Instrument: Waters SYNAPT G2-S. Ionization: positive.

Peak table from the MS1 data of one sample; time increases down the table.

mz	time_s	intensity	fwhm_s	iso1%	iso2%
137.957	510	2.7e2	6	-	-
109.093	510	3.2e2	1	-	-
227.032	511	4.3e2	4	-	-
284.235	511	3.2e2	3	-	-
182.184	511	2.4e2	6	-	-
331.208	511	3.7e2	4	-	-
317.049	511	3.4e2	2	-	-
429.243	511	2.4e2	4	-	-
230.885	512	2.5e2	8	-	-
274.168	512	2.6e2	2	-	-
137.957	512	3.7e2	1	-	-
150.055	512	2.6e2	6	-	-
155.063	512	3.6e2	6	-	-
199.175	512	2.8e2	1	-	-
269.135	512	2.5e2	3	-	-
157.078	512	2.4e2	8	-	-
138.038	513	2.7e2	1	-	-
103.948	513	4.5e2	6	-	-
235.041	513	4.6e2	1	-	-
317.048	513	4.1e2	11	-	-
177.121	513	3.4e2	16	-	-
281.096	513	3.2e2	3	-	-
251.014	513	4.2e2	11	-	-
124.957	513	3.0e2	7	-	-
158.090	513	2.7e2	6	-	-
284.290	513	2.8e2	5	-	-
281.048	514	3.2e2	1	-	-
183.036	514	2.9e2	5	-	-
190.927	514	2.9e2	10	-	-
149.016	514	2.8e2	2	-	-
287.180	516	2.9e2	6	-	-
102.005	516	2.5e2	13	-	-
191.137	517	5.9e2	4	-	-
135.013	517	3.6e2	6	-	-
233.987	517	2.7e2	3	-	-
254.967	517	3.6e2	6	-	-
199.126	517	3.4e2	8	-	-
256.963	517	3.1e2	4	-	-
200.140	517	3.0e2	5	-	-
281.094	517	2.5e2	2	-	-
178.062	518	2.5e2	6	-	-
172.988	518	4.8e2	4	-	-
236.979	518	4.0e2	6	-	-
284.236	518	2.9e2	9	-	-
163.105	518	2.5e2	3	-	-
170.090	518	2.3e2	10	-	-
229.139	519	4.7e2	2	-	-
295.086	519	4.8e2	2	-	-
252.022	519	4.2e2	4	-	-
115.956	519	2.7e2	10	-	-
255.116	519	2.8e2	3	-	-
179.057	520	2.5e2	2	-	-
230.885	520	3.6e2	6	-	-
118.024	521	2.8e2	9	-	-
252.019	521	3.1e2	4	-	-
185.109	522	4.2e2	2	-	-
200.139	522	3.3e2	5	-	-
141.977	522	2.8e2	2	-	-
265.138	522	3.8e2	3	-	-
236.163	522	2.8e2	5	-	-
199.174	522	2.5e2	5	-	-
222.141	522	3.0e2	4	-	-
133.057	522	2.4e2	3	-	-
97.961	522	6.1e2	2	-	-
76.997	522	5.7e2	6	-	-
213.105	523	3.7e2	5	-	-
209.110	523	2.3e2	3	-	-
197.122	523	2.6e2	1	-	-
158.089	523	2.3e2	8	-	-
124.079	524	2.5e2	4	-	-
367.270	524	4.1e2	6	-	-
112.948	524	3.8e2	2	-	-
234.984	525	2.5e2	4	-	-
390.255	525	2.8e2	5	-	-
149.017	526	2.9e2	3	-	-
137.957	526	2.7e2	13	-	-
293.108	526	3.6e2	5	-	-
276.195	526	3.0e2	3	-	-
219.050	527	3.6e2	2	-	-
157.077	527	2.7e2	7	-	-
161.090	527	5.0e2	2	-	-
405.226	527	2.4e2	4	-	-
138.035	528	4.5e2	3	-	-
329.156	528	5.1e2	7	-	-
124.079	528	2.3e2	5	-	-
144.975	528	4.4e2	4	-	-
155.063	528	3.4e2	7	-	-
190.926	528	3.0e2	4	-	-
200.139	528	3.8e2	2	-	-
101.052	528	3.3e2	3	-	-
235.165	528	2.6e2	8	-	-
235.042	529	5.5e2	7	-	-
174.006	529	3.6e2	6	-	-
170.089	529	2.6e2	7	-	-
118.024	530	4.4e2	6	-	-
213.105	530	3.3e2	6	-	-
229.139	530	2.4e2	1	-	-
149.015	531	2.6e2	9	-	-
219.055	531	2.4e2	3	-	-
302.074	531	2.3e2	5	-	-
119.078	531	2.4e2	5	-	-
295.089	531	5.7e2	5	-	-
91.046	531	2.6e2	3	-	-
284.234	533	4.5e2	4	-	-
281.096	533	3.4e2	6	-	-
191.099	533	3.1e2	3	-	-
236.164	533	3.5e2	3	-	-
357.172	533	2.6e2	1	-	-
192.153	534	3.4e2	8	-	-
271.148	534	3.3e2	4	-	-
276.196	534	2.5e2	8	-	-
133.093	534	2.4e2	4	-	-
235.163	534	3.1e2	2	-	-
201.107	534	2.4e2	4	-	-
124.957	534	2.3e2	20	-	-
251.014	534	4.9e2	3	-	-
177.120	534	3.7e2	2	-	-
179.058	534	2.6e2	13	-	-
281.049	535	3.8e2	3	-	-
284.293	535	2.3e2	7	-	-
236.161	535	3.0e2	6	-	-
387.238	536	2.7e2	3	-	-
244.202	537	3.2e2	2	-	-
383.148	537	4.2e2	3	-	-
219.049	537	2.6e2	2	-	-
133.094	537	2.5e2	4	-	-
171.143	537	5.5e2	2	-	-
91.013	537	3.0e2	2	-	-
138.036	537	5.9e2	2	-	-
161.072	537	3.0e2	2	-	-
135.110	538	3.2e2	1	-	-
232.985	538	2.8e2	5	-	-
252.021	538	3.7e2	2	-	-
255.086	538	3.2e2	2	-	-
219.052	538	2.4e2	2	-	-
174.007	539	3.6e2	4	-	-
257.132	539	3.2e2	11	-	-
197.123	539	2.9e2	6	-	-
199.143	539	2.8e2	3	-	-
177.084	539	2.4e2	3	-	-
308.205	540	5.0e2	2	-	-
178.062	540	4.3e2	12	-	-
314.164	540	3.3e2	2	-	-
104.001	540	3.1e2	3	-	-
151.050	540	3.9e2	12	-	-
179.060	540	2.7e2	1	-	-
190.928	540	2.4e2	2	-	-
353.221	540	4.5e2	3	-	-
212.196	541	3.3e2	2	-	-
314.169	541	3.8e2	2	-	-
293.105	541	3.5e2	7	-	-
337.245	541	3.0e2	4	-	-
219.052	541	2.5e2	2	-	-
235.166	541	2.5e2	2	-	-
429.245	541	2.6e2	4	-	-
338.341	541	2.6e2	5	-	-
314.160	541	2.5e2	2	-	-
105.946	542	3.6e2	4	-	-
233.075	542	5.5e2	1	-	-
104.001	542	4.7e2	10	-	-
314.165	542	3.6e2	1	-	-
225.108	542	2.5e2	3	-	-
107.077	542	2.4e2	4	-	-
175.068	542	2.7e2	3	-	-
208.164	543	5.7e2	3	-	-
180.168	543	5.9e2	3	-	-
293.110	543	2.6e2	4	-	-
329.135	543	2.6e2	2	-	-
198.179	544	3.3e2	3	-	-
194.111	544	4.8e2	5	-	-
281.098	544	3.5e2	4	-	-
235.163	544	2.6e2	1	-	-
163.141	544	2.5e2	5	-	-
200.139	544	2.8e2	4	-	-
295.085	545	4.1e2	14	-	-
181.152	545	2.3e2	4	-	-
199.175	545	2.8e2	8	-	-
119.077	545	2.5e2	4	-	-
233.069	545	3.8e2	4	-	-
471.228	545	3.6e2	5	-	-
149.052	545	2.3e2	13	-	-
233.073	546	5.3e2	4	-	-
190.928	546	3.3e2	4	-	-
189.086	546	3.2e2	3	-	-
284.292	546	2.6e2	8	-	-
331.209	546	2.5e2	3	-	-
229.136	546	5.7e2	3	-	-
214.912	546	4.1e2	1	-	-
302.076	546	3.7e2	7	-	-
487.201	546	3.4e2	6	-	-
293.106	547	3.0e2	2	-	-
105.063	547	3.1e2	2	-	-
158.090	547	2.3e2	11	-	-
157.077	547	3.4e2	7	-	-
266.172	547	3.4e2	1	-	-
213.105	547	2.4e2	7	-	-
144.131	548	2.7e2	4	-	-
174.143	548	2.6e2	2	-	-
269.095	549	2.6e2	5	-	-
329.192	549	2.8e2	6	-	-
124.957	550	3.2e2	8	-	-
301.196	550	3.0e2	8	-	-
359.204	550	2.4e2	6	-	-
225.105	551	3.5e2	5	-	-
142.958	553	3.9e2	2	-	-
146.973	553	3.3e2	12	-	-
172.988	553	2.8e2	3	-	-
447.299	553	2.3e2	6	-	-
290.947	553	5.4e2	4	-	-
338.342	553	2.6e2	5	-	-
170.991	553	5.2e2	3	-	-
292.943	553	5.2e2	3	-	-
149.052	553	2.5e2	5	-	-
225.039	553	5.5e2	5	-	-
308.208	553	3.3e2	3	-	-
301.199	553	3.2e2	1	-	-
141.974	553	2.6e2	3	-	-
291.155	554	3.6e2	2	-	-
159.109	554	3.0e2	2	-	-
315.176	554	2.9e2	16	-	-
149.016	554	2.7e2	2	-	-
271.149	554	2.7e2	7	-	-
119.078	554	2.6e2	6	-	-
236.158	555	4.5e2	2	-	-
315.084	555	5.5e2	2	-	-
350.255	555	2.8e2	7	-	-
163.032	555	4.7e2	6	-	-
233.069	555	3.3e2	2	-	-
177.121	555	3.6e2	3	-	-
112.947	555	2.6e2	4	-	-
415.238	555	2.4e2	1	-	-
295.086	555	4.0e2	3	-	-
219.051	555	3.5e2	4	-	-
175.106	555	2.3e2	3	-	-
225.041	556	2.9e2	1	-	-
179.057	556	2.7e2	4	-	-
229.139	556	3.1e2	2	-	-
200.138	556	4.0e2	5	-	-
338.344	557	2.6e2	1	-	-
269.097	557	3.1e2	2	-	-
221.069	557	4.5e2	4	-	-
230.885	558	2.8e2	5	-	-
170.090	558	2.7e2	1	-	-
175.068	558	2.4e2	2	-	-
236.161	558	4.1e2	3	-	-
213.105	558	3.5e2	1	-	-
214.144	558	2.5e2	3	-	-
262.109	558	3.9e2	2	-	-
192.153	559	4.1e2	6	-	-
305.171	559	3.6e2	1	-	-
281.097	559	2.9e2	7	-	-
215.043	560	2.6e2	3	-	-
200.140	560	2.6e2	3	-	-
301.177	560	2.3e2	3	-	-
413.269	560	3.6e2	9	-	-
233.075	561	3.0e2	3	-	-
269.097	561	3.5e2	4	-	-
155.063	561	2.6e2	4	-	-
286.956	562	5.7e2	3	-	-
295.087	562	3.4e2	3	-	-
174.121	562	2.4e2	3	-	-
257.168	562	3.9e2	3	-	-
389.197	562	2.6e2	3	-	-
284.958	562	5.4e2	4	-	-
351.239	563	3.5e2	7	-	-
281.096	563	3.4e2	3	-	-
177.121	563	3.2e2	8	-	-
268.965	563	2.5e2	4	-	-
315.179	563	2.4e2	9	-	-
191.934	564	2.3e2	5	-	-
101.052	564	3.0e2	3	-	-
275.113	564	3.0e2	4	-	-
265.139	564	2.3e2	4	-	-
293.107	564	4.3e2	8	-	-
284.292	566	3.0e2	5	-	-
235.125	566	2.8e2	7	-	-
163.033	566	2.5e2	8	-	-
77.031	567	2.8e2	4	-	-
172.163	567	3.8e2	4	-	-
267.189	567	3.0e2	3	-	-
214.912	568	4.6e2	2	-	-
285.164	568	3.3e2	7	-	-
182.955	568	2.5e2	3	-	-
233.072	568	3.9e2	3	-	-
105.946	568	3.7e2	6	-	-
295.085	568	3.7e2	1	-	-
220.202	568	2.7e2	7	-	-
145.094	568	2.3e2	6	-	-
72.929	569	4.5e2	7	-	-
181.102	569	2.4e2	1	-	-
158.089	569	2.7e2	10	-	-
287.268	569	2.3e2	1	-	-
299.108	570	2.7e2	2	-	-
429.241	570	2.4e2	3	-	-
192.153	570	3.0e2	4	-	-
200.138	570	2.6e2	5	-	-
207.132	570	3.0e2	1	-	-
309.203	570	2.5e2	2	-	-
284.289	571	2.8e2	2	-	-
216.134	571	2.3e2	2	-	-
263.112	571	5.5e2	2	-	-
323.079	571	3.6e2	3	-	-
77.030	571	2.6e2	7	-	-
164.072	571	3.1e2	4	-	-
196.047	571	3.0e2	6	-	-
219.169	571	2.3e2	2	-	-
350.257	571	3.9e2	3	-	-
131.078	571	2.8e2	2	-	-
302.078	571	3.0e2	1	-	-
124.079	571	2.6e2	2	-	-
137.957	571	2.6e2	5	-	-
173.073	572	5.6e2	14	-	-
200.140	572	3.7e2	2	-	-
233.110	573	5.0e2	6	-	-
315.177	573	2.8e2	3	-	-
499.313	573	4.7e2	2	-	-
565.360	573	3.5e2	3	-	-
245.132	573	3.5e2	3	-	-
183.107	573	4.7e2	1	-	-
491.301	573	3.0e2	4	-	-
177.119	573	2.6e2	5	-	-
257.132	574	2.9e2	1	-	-
521.330	574	3.9e2	3	-	-
214.144	574	2.7e2	4	-	-
233.107	574	2.4e2	3	-	-
543.343	574	4.4e2	2	-	-
146.973	574	2.4e2	4	-	-
581.178	575	2.3e2	6	-	-
243.155	575	5.2e2	2	-	-
163.141	575	2.8e2	2	-	-
200.138	575	3.7e2	2	-	-
237.106	575	3.1e2	1	-	-
239.157	575	2.7e2	4	-	-
219.052	575	2.5e2	3	-	-
371.205	576	5.6e2	3	-	-
284.235	576	3.8e2	2	-	-
161.125	576	2.3e2	2	-	-
213.104	576	3.1e2	2	-	-
414.273	576	2.4e2	3	-	-
565.202	576	2.3e2	4	-	-
195.132	576	2.4e2	2	-	-
163.071	577	2.5e2	2	-	-
302.078	577	2.9e2	5	-	-
429.244	577	2.5e2	2	-	-
338.342	577	5.2e2	2	-	-
731.288	577	3.7e2	1	-	-
181.059	577	3.2e2	5	-	-
395.207	577	2.3e2	7	-	-
239.083	577	4.4e2	2	-	-
207.038	577	4.1e2	1	-	-
221.149	577	2.3e2	1	-	-
227.121	578	6.0e2	3	-	-
209.111	578	2.8e2	3	-	-
279.156	578	2.5e2	2	-	-
469.168	579	4.9e2	4	-	-
281.098	579	3.5e2	2	-	-
453.195	579	2.9e2	3	-	-
135.109	579	2.8e2	3	-	-
413.269	579	4.1e2	2	-	-
149.052	579	2.6e2	2	-	-
156.034	580	3.2e2	3	-	-
214.912	580	2.7e2	13	-	-
257.170	580	2.7e2	2	-	-
284.234	580	4.4e2	14	-	-
236.162	580	3.3e2	7	-	-
500.386	580	4.2e2	5	36	-
266.149	580	3.0e2	6	-	-
505.342	581	2.6e2	4	-	-
269.096	581	3.6e2	2	-	-
185.109	581	3.1e2	6	-	-
259.090	581	4.9e2	4	30	-
284.150	581	2.6e2	6	-	-
228.191	581	2.6e2	5	-	-
429.244	581	2.8e2	3	-	-
236.046	581	2.4e2	4	-	-
141.952	583	5.4e2	3	-	-
193.152	583	4.3e2	5	-	-
275.086	583	3.5e2	4	-	-
284.293	583	3.4e2	3	-	-
199.175	583	3.1e2	3	-	-
175.142	583	4.9e2	6	-	-
483.162	583	3.8e2	3	-	-
230.886	583	3.4e2	6	-	-
141.976	584	5.8e2	4	-	-
200.139	584	4.1e2	7	-	-
214.914	584	3.3e2	4	-	-
309.208	584	3.1e2	4	-	-
119.078	584	2.7e2	4	-	-
284.237	584	2.6e2	5	-	-
115.956	584	3.9e2	2	-	-
491.293	584	3.2e2	2	-	-
263.159	584	3.2e2	13	-	-
317.045	584	2.8e2	3	-	-
218.147	584	2.7e2	3	-	-
251.177	585	4.0e2	10	-	-
257.132	585	2.8e2	2	-	-
122.956	585	2.4e2	3	-	-
268.186	585	3.4e2	6	-	-
295.089	585	2.8e2	2	-	-
173.075	585	2.8e2	1	-	-
